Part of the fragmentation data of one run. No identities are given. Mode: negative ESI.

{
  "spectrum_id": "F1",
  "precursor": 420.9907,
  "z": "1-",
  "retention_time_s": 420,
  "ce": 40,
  "productMz": [420.996, 400.982, 380.976, 375.095, 360.992, 354.982, 353.113, 352.984, 352.854, 340.982, 322.001, 320.991, 314.986, 312.989, 307.108, 302.986, 300.990, 292.984, 290.987, 285.126, 284.931, 266.986, 264.988, 262.860, 253.217, 217.811, 217.784, 216.943, 205.159, 152.995, 148.956, 146.938, 120.960, 102.948, 101.059, 78.958],
  "rel": [21, 13, 10, 6, 6, 3, 24, 6, 5, 10, 2, 3, 4, 4, 5, 4, 4, 4, 5, 21, 4, 5, 5, 2, 25, 8, 18, 3, 2, 56, 11, 2, 2, 4, 3, 100]
}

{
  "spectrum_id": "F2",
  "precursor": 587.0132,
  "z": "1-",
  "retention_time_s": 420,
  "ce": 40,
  "productMz": [587.007, 567.009, 466.998, 442.993, 422.987, 402.978, 352.985, 350.987, 342.997, 326.983, 302.987, 219.983, 110.974, 78.958],
  "rel": [46, 20, 22, 18, 33, 80, 22, 21, 19, 18, 18, 100, 21, 26]
}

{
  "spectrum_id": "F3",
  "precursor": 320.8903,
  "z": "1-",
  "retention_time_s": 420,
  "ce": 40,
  "productMz": [300.993, 298.706, 280.985, 280.044, 276.177, 272.996, 260.996, 254.986, 252.989, 240.990, 236.995, 217.971, 214.991, 206.897, 204.989, 184.916, 184.900, 174.955, 152.996, 146.960, 138.890, 116.927, 92.995, 78.958],
  "rel": [26, 6, 18, 6, 10, 18, 12, 31, 25, 22, 6, 64, 7, 9, 10, 8, 7, 11, 8, 6, 9, 100, 9, 6]
}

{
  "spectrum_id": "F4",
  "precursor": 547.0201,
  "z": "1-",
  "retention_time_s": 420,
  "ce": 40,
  "productMz": [527.005, 506.995, 486.998, 466.991, 446.994, 442.993, 438.985, 426.987, 406.990, 402.988, 382.988, 376.983, 370.991, 362.986, 350.988, 342.981, 342.873, 332.996, 323.010, 314.987, 290.986, 281.212, 274.886, 240.243, 206.897, 104.942, 92.995, 88.011, 78.958],
  "rel": [29, 45, 46, 24, 29, 20, 21, 30, 23, 31, 24, 29, 31, 40, 29, 40, 37, 23, 23, 61, 24, 35, 29, 22, 100, 18, 22, 18, 64]
}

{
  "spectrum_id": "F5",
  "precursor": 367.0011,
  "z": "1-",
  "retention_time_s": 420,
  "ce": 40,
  "productMz": [358.060, 346.990, 338.990, 326.984, 316.984, 307.720, 306.983, 296.991, 290.986, 286.992, 280.988, 278.985, 276.991, 246.894, 240.988, 224.817, 214.992, 214.873, 205.936, 178.992, 153.909, 139.968, 123.894, 116.994, 103.919, 100.997, 92.994, 59.991],
  "rel": [14, 91, 14, 100, 25, 13, 56, 12, 30, 21, 14, 32, 16, 13, 41, 22, 16, 14, 13, 17, 12, 12, 14, 15, 17, 12, 23, 14]
}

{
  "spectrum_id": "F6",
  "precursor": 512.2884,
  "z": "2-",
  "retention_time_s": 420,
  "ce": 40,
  "productMz": [757.343, 603.341, 560.294, 512.289, 493.975, 492.999, 472.988, 464.279, 452.978, 451.984, 444.087, 387.172, 315.252, 308.110, 268.237, 267.233, 218.453, 196.037, 152.995, 96.968, 78.958],
  "rel": [9, 5, 2, 44, 3, 2, 2, 2, 4, 2, 3, 2, 4, 3, 6, 100, 10, 3, 37, 2, 15]
}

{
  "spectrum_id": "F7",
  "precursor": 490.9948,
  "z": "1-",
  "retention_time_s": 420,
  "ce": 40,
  "productMz": [490.997, 471.002, 450.994, 430.989, 423.216, 410.987, 402.992, 390.992, 366.982, 364.984, 362.985, 342.982, 322.995, 314.990, 302.987, 292.984, 152.996, 136.830, 112.984, 78.958, 56.894, 51.941],
  "rel": [100, 39, 52, 27, 31, 26, 16, 16, 27, 39, 18, 19, 20, 18, 14, 14, 48, 13, 14, 38, 11, 13]
}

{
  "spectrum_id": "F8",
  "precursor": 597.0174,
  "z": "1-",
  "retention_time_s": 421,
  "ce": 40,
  "productMz": [400.987, 364.985, 353.000, 346.992, 332.999, 314.986, 312.989, 276.988, 219.881, 219.855, 216.988, 152.995, 112.985, 78.958],
  "rel": [27, 73, 57, 29, 39, 39, 26, 31, 57, 100, 28, 34, 28, 26]
}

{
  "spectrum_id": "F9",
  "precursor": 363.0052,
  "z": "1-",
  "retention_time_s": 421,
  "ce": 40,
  "productMz": [342.984, 322.991, 314.986, 302.983, 296.998, 294.982, 282.998, 278.984, 262.993, 256.985, 252.988, 247.262, 226.990, 226.967, 224.830, 178.992, 158.978, 140.995, 130.982, 116.994, 114.987, 92.994, 63.987],
  "rel": [40, 59, 19, 73, 8, 15, 20, 9, 8, 12, 8, 6, 9, 33, 12, 9, 100, 7, 46, 7, 15, 7, 6]
}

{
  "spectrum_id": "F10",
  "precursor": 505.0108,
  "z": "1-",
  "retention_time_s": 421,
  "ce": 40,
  "productMz": [485.008, 464.994, 444.991, 437.230, 424.990, 404.980, 380.994, 376.986, 360.989, 356.996, 343.099, 340.984, 316.982, 300.987, 290.986, 269.212, 268.233, 268.201, 267.232, 252.989, 251.202, 222.920, 204.988, 190.993, 177.827, 174.954, 164.926, 110.984, 78.958],
  "rel": [7, 17, 9, 67, 10, 5, 6, 7, 8, 5, 6, 18, 5, 5, 10, 100, 5, 5, 7, 5, 9, 14, 4, 4, 4, 6, 12, 4, 13]
}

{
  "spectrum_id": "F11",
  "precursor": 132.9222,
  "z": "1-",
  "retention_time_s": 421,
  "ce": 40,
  "productMz": [132.922, 117.918, 116.919, 115.920, 100.932],
  "rel": [10, 7, 9, 100, 6]
}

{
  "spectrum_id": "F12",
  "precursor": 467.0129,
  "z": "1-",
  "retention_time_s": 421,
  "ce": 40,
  "productMz": [446.994, 426.991, 406.990, 386.991, 340.984, 298.994, 290.986, 270.216, 269.212, 252.205, 251.201, 214.048, 196.037, 171.101, 157.086, 155.106, 152.995, 140.011, 78.958],
  "rel": [4, 4, 4, 2, 3, 2, 2, 27, 100, 4, 15, 3, 12, 3, 7, 6, 2, 8, 25]
}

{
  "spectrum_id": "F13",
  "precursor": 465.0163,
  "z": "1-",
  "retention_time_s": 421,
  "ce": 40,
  "productMz": [462.685, 444.996, 424.992, 404.991, 400.458, 384.985, 378.984, 376.982, 364.985, 344.995, 340.981, 338.984, 326.987, 300.988, 296.268, 290.988, 288.990, 269.212, 268.232, 268.200, 267.233, 267.196, 266.985, 260.903, 240.988, 214.048, 196.038, 192.928, 152.995, 146.922, 140.011, 121.999, 115.919, 90.932, 78.958, 68.994],
  "rel": [3, 9, 10, 7, 2, 4, 4, 3, 7, 3, 3, 3, 4, 3, 22, 3, 3, 26, 4, 20, 28, 100, 2, 2, 3, 5, 14, 5, 4, 3, 10, 2, 3, 3, 26, 2]
}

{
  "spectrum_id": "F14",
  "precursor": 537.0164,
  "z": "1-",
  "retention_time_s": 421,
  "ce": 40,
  "productMz": [537.008, 516.993, 497.002, 476.990, 456.997, 436.989, 413.005, 392.995, 372.990, 352.984, 340.984, 314.986, 302.985, 296.996, 284.997, 276.992, 221.966, 221.941, 152.995, 112.984, 78.958],
  "rel": [97, 54, 39, 47, 48, 42, 42, 83, 95, 100, 28, 26, 52, 26, 29, 29, 45, 57, 29, 67, 40]
}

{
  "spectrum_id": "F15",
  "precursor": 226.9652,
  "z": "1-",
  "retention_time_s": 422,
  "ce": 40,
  "productMz": [206.987, 186.999, 178.992, 162.998, 159.978, 159.005, 158.978, 142.991, 130.982, 114.987, 102.988, 92.995, 86.993, 70.998, 56.934, 52.936],
  "rel": [14, 6, 13, 13, 7, 6, 100, 16, 87, 19, 16, 8, 13, 10, 4, 5]
}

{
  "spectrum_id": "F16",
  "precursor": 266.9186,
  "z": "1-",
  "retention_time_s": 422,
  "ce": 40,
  "productMz": [247.001, 238.875, 226.991, 223.112, 218.986, 216.987, 206.986, 198.999, 198.930, 198.865, 190.990, 182.987, 180.987, 179.007, 178.990, 145.065, 140.994, 136.016, 130.943, 127.111, 119.049, 116.994, 115.919, 100.932, 78.958],
  "rel": [28, 6, 24, 63, 13, 23, 19, 11, 6, 7, 6, 6, 6, 6, 21, 6, 8, 8, 70, 6, 7, 14, 100, 29, 7]
}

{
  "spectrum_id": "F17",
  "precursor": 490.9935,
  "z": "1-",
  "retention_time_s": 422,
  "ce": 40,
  "productMz": [490.989, 470.995, 450.990, 430.983, 423.215, 411.001, 390.993, 386.266, 366.980, 364.988, 362.987, 346.651, 342.986, 340.984, 325.223, 316.985, 314.989, 296.993, 292.983, 287.224, 278.986, 228.180, 218.135, 218.109, 152.995, 129.945, 86.012, 78.958],
  "rel": [100, 49, 31, 30, 41, 28, 16, 13, 29, 29, 16, 14, 16, 15, 19, 15, 25, 14, 14, 18, 18, 16, 51, 98, 78, 15, 14, 46]
}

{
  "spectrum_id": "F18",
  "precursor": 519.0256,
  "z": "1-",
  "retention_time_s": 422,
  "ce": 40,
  "productMz": [498.991, 478.993, 458.989, 438.986, 418.987, 395.017, 378.980, 375.000, 354.997, 350.987, 334.994, 328.981, 326.979, 314.986, 290.985, 267.233, 264.989, 248.097, 218.150, 218.107, 218.066, 183.105, 152.994, 135.049, 134.046, 110.975, 78.958],
  "rel": [20, 9, 14, 22, 14, 8, 9, 12, 19, 11, 18, 10, 10, 27, 10, 100, 10, 13, 10, 31, 9, 7, 40, 9, 82, 9, 50]
}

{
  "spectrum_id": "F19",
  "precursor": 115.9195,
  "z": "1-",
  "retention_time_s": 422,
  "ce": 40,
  "productMz": [115.920, 100.925, 99.925],
  "rel": [100, 1, 39]
}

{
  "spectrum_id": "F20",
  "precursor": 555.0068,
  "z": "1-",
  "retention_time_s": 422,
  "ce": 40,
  "productMz": [555.015, 515.002, 505.346, 495.004, 474.982, 454.984, 430.995, 410.988, 390.980, 376.984, 340.981, 290.989, 267.232, 243.280, 219.151, 219.124, 205.084, 152.994, 112.985, 105.945, 78.958, 68.962],
  "rel": [60, 22, 18, 19, 20, 21, 34, 26, 65, 20, 21, 20, 82, 18, 100, 40, 23, 31, 51, 14, 34, 16]
}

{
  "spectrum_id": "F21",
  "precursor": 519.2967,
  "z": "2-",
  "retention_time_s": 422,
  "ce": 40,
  "productMz": [771.366, 519.297, 498.993, 478.990, 458.987, 438.982, 418.990, 414.984, 398.990, 392.978, 388.993, 378.986, 375.005, 370.993, 364.983, 354.999, 352.980, 350.989, 342.978, 334.994, 332.996, 328.984, 326.980, 314.985, 302.985, 267.233, 248.097, 217.704, 217.678, 216.990, 204.989, 178.963, 152.995, 134.046, 96.969, 78.958],
  "rel": [11, 39, 35, 28, 31, 22, 20, 7, 13, 5, 5, 6, 13, 9, 7, 16, 9, 9, 5, 17, 5, 9, 6, 24, 6, 100, 13, 39, 20, 5, 6, 6, 39, 53, 6, 36]
}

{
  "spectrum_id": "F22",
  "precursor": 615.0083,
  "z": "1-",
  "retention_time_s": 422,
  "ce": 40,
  "productMz": [615.017, 572.676, 529.261, 515.406, 515.008, 490.996, 471.011, 411.004, 390.999, 384.992, 370.995, 358.992, 350.986, 314.989, 218.211, 218.185, 216.990, 206.896, 204.071, 138.909, 112.985, 92.994],
  "rel": [21, 12, 13, 13, 15, 12, 15, 17, 14, 11, 16, 11, 19, 11, 12, 100, 11, 30, 10, 11, 10, 11]
}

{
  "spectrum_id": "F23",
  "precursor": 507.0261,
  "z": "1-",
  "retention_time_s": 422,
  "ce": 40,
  "productMz": [486.997, 466.992, 446.998, 438.235, 426.982, 406.994, 402.992, 352.983, 350.991, 339.790, 338.988, 314.990, 302.987, 284.973, 284.943, 283.000, 274.992, 271.216, 270.216, 269.212, 267.233, 255.234, 152.995, 116.995, 112.985, 78.958, 68.994],
  "rel": [60, 56, 62, 27, 48, 33, 20, 26, 22, 22, 32, 27, 22, 100, 20, 18, 19, 25, 31, 43, 31, 26, 19, 23, 24, 32, 34]
}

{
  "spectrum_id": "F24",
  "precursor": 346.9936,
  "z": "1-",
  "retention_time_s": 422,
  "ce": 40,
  "productMz": [346.991, 326.983, 306.977, 298.992, 279.158, 278.985, 276.990, 250.793, 240.990, 228.990, 174.170, 135.086, 116.994, 105.907, 102.966, 92.995, 71.967],
  "rel": [100, 59, 51, 8, 11, 23, 7, 6, 33, 7, 6, 6, 10, 6, 6, 8, 7]
}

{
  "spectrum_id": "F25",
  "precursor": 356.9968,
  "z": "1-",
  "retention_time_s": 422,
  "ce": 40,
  "productMz": [336.989, 316.981, 296.995, 294.354, 290.986, 289.228, 288.990, 288.227, 276.988, 274.177, 272.989, 268.983, 266.987, 240.989, 218.179, 174.955, 151.019, 116.995],
  "rel": [67, 77, 34, 10, 27, 12, 21, 23, 18, 8, 9, 21, 46, 30, 100, 13, 8, 13]
}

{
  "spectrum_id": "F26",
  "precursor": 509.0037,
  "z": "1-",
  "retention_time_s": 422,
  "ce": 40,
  "productMz": [489.000, 470.507, 469.000, 452.443, 448.992, 447.730, 428.983, 420.987, 408.987, 404.972, 402.988, 400.984, 388.986, 350.987, 314.986, 304.914, 296.998, 280.981, 270.216, 269.212, 224.841, 224.819, 218.210, 218.169, 174.955, 155.107, 152.995, 146.960, 78.958, 63.988],
  "rel": [17, 10, 18, 9, 18, 10, 23, 10, 15, 9, 11, 10, 17, 12, 12, 31, 11, 10, 36, 100, 11, 10, 10, 30, 37, 17, 28, 23, 30, 10]
}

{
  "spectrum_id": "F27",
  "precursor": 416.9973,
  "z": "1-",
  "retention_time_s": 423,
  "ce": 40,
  "productMz": [396.990, 376.979, 356.983, 336.989, 328.984, 326.990, 308.996, 306.980, 304.983, 302.987, 290.984, 288.990, 272.996, 252.989, 240.988, 228.991, 216.988, 137.994, 116.995, 102.956, 78.958],
  "rel": [100, 100, 79, 31, 27, 20, 21, 13, 15, 16, 57, 29, 21, 26, 26, 25, 21, 12, 12, 18, 18]
}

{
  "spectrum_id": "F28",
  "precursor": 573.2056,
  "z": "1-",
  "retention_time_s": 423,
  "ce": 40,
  "productMz": [553.000, 512.998, 505.220, 437.232, 428.984, 376.982, 368.894, 352.992, 270.213, 269.212, 267.233, 251.202, 249.756, 238.245, 218.833, 218.807, 174.955, 166.811, 164.926, 115.919, 112.984, 78.958, 64.020, 55.966],
  "rel": [8, 7, 16, 73, 7, 7, 6, 9, 5, 100, 6, 11, 5, 5, 45, 12, 9, 5, 13, 6, 13, 22, 5, 5]
}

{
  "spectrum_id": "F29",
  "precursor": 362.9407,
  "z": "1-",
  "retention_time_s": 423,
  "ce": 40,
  "productMz": [342.982, 322.990, 314.987, 302.983, 283.000, 276.990, 266.984, 262.992, 258.997, 256.984, 246.998, 227.200, 226.965, 224.813, 158.977, 130.982, 114.988, 106.896, 99.924, 79.109],
  "rel": [50, 65, 19, 59, 8, 8, 13, 9, 10, 11, 8, 8, 53, 10, 100, 62, 18, 7, 10, 8]
}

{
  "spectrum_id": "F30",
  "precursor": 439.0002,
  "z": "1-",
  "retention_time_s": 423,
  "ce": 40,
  "productMz": [418.985, 398.984, 390.990, 378.982, 358.989, 352.983, 338.988, 308.228, 292.984, 271.218, 270.215, 270.181, 269.212, 266.987, 252.205, 251.201, 241.182, 235.927, 218.900, 218.874, 185.021, 172.106, 171.102, 166.923, 156.111, 155.107, 152.995, 115.920, 110.984, 78.958],
  "rel": [9, 9, 2, 11, 7, 3, 6, 2, 3, 24, 100, 3, 37, 3, 11, 2, 3, 3, 4, 11, 3, 4, 4, 2, 3, 5, 2, 2, 6, 8]
}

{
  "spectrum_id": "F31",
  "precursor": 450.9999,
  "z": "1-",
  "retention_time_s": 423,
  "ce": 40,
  "productMz": [430.989, 410.992, 390.983, 370.990, 362.988, 350.988, 342.982, 340.987, 326.986, 314.987, 302.986, 283.266, 266.986, 264.988, 253.217, 240.990, 219.248, 195.239, 110.974],
  "rel": [63, 51, 62, 27, 14, 42, 22, 14, 15, 23, 27, 42, 22, 13, 42, 20, 100, 12, 29]
}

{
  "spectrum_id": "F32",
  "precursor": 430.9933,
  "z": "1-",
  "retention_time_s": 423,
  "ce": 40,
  "productMz": [410.982, 390.978, 370.987, 362.985, 350.985, 342.984, 340.982, 330.981, 326.992, 314.984, 302.985, 300.992, 290.984, 278.986, 276.989, 264.989, 240.988, 226.966, 222.997, 219.182, 216.989, 202.991, 158.977, 130.982, 125.958, 78.958],
  "rel": [59, 100, 50, 12, 51, 22, 24, 22, 12, 22, 23, 16, 14, 19, 14, 13, 14, 31, 13, 85, 12, 16, 26, 12, 10, 41]
}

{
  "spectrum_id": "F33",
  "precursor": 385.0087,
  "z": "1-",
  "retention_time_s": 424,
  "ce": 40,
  "productMz": [364.981, 344.985, 324.992, 248.960, 218.751, 180.972, 112.984],
  "rel": [5, 2, 2, 13, 4, 13, 100]
}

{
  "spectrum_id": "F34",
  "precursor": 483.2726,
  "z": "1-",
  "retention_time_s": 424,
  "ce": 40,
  "productMz": [483.274, 462.998, 442.994, 422.992, 414.982, 402.987, 382.988, 374.990, 362.990, 358.994, 338.987, 335.681, 328.982, 326.984, 316.995, 315.254, 314.987, 308.998, 298.259, 297.244, 290.987, 279.159, 258.998, 219.245, 219.218, 202.992, 200.116, 92.995, 78.958],
  "rel": [48, 19, 21, 23, 7, 23, 7, 10, 11, 12, 12, 6, 8, 8, 7, 100, 8, 6, 5, 16, 16, 11, 7, 13, 36, 7, 6, 9, 12]
}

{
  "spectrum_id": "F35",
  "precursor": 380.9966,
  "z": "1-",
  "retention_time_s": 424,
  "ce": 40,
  "productMz": [360.989, 340.981, 320.996, 314.984, 313.239, 312.988, 300.989, 294.982, 292.984, 290.986, 266.986, 264.988, 252.989, 228.989, 224.835, 219.223, 219.187, 190.992, 180.988, 176.960, 174.955, 173.001, 161.121, 152.994, 146.960, 140.995, 130.943, 117.886, 108.903, 78.958, 74.046],
  "rel": [57, 100, 23, 14, 9, 13, 30, 11, 14, 25, 15, 17, 18, 10, 13, 14, 9, 10, 9, 11, 11, 9, 7, 25, 9, 10, 8, 8, 7, 26, 8]
}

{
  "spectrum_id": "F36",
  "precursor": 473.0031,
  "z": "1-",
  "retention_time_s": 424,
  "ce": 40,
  "productMz": [452.991, 432.994, 412.987, 392.982, 373.001, 364.983, 348.991, 342.983, 328.983, 314.984, 278.346, 268.866, 266.981, 255.909, 227.202, 219.132, 219.105, 200.880, 152.994, 138.050, 92.994, 78.958],
  "rel": [92, 87, 58, 68, 23, 62, 27, 21, 48, 25, 20, 33, 24, 20, 39, 100, 71, 56, 28, 19, 22, 26]
}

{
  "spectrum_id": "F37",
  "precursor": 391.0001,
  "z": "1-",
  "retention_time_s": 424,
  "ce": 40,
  "productMz": [370.988, 350.984, 340.982, 330.977, 323.103, 307.336, 306.241, 304.985, 302.985, 300.991, 266.986, 264.989, 254.987, 221.153, 216.988, 78.958, 61.990],
  "rel": [85, 91, 24, 70, 25, 12, 12, 34, 100, 16, 47, 20, 19, 29, 14, 18, 11]
}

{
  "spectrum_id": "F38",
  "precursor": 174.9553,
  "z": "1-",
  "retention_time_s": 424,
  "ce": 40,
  "productMz": [174.955, 160.976, 146.960, 118.965, 116.927],
  "rel": [14, 5, 100, 36, 2]
}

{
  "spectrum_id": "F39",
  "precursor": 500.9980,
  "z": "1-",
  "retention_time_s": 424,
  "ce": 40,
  "productMz": [480.994, 460.993, 440.987, 420.986, 400.985, 376.984, 357.230, 356.978, 352.983, 337.003, 326.987, 317.001, 306.978, 296.996, 290.987, 278.988, 276.989, 205.157, 186.998, 164.828],
  "rel": [68, 100, 94, 87, 66, 47, 29, 35, 44, 29, 37, 42, 30, 55, 41, 38, 38, 29, 34, 29]
}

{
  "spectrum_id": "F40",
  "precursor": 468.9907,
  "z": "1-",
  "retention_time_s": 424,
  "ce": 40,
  "productMz": [468.992, 448.989, 428.982, 413.097, 408.989, 388.986, 380.981, 368.984, 364.982, 360.994, 352.983, 347.295, 344.066, 340.981, 309.985, 305.000, 302.986, 290.986, 285.000, 271.225, 266.987, 264.989, 198.081, 196.868, 155.181, 112.985, 78.958, 68.995, 51.014],
  "rel": [100, 50, 59, 12, 45, 26, 17, 22, 17, 13, 14, 12, 15, 16, 16, 20, 18, 13, 18, 40, 18, 34, 11, 16, 11, 44, 22, 11, 13]
}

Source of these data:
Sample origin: Edwardsiella tarda
Acquired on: Agilent 6470A
Treatment: exogenous L-arginine
Strain: ATCC 15947
Material: Bacterial cells
Medium: M9 minimal medium
Time: 5 h
This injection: chromatography: Normal phase; Agilent ZORBAX Eclipse Plus C18 (100 x 2.1 mm, 3.5 µm)
Title: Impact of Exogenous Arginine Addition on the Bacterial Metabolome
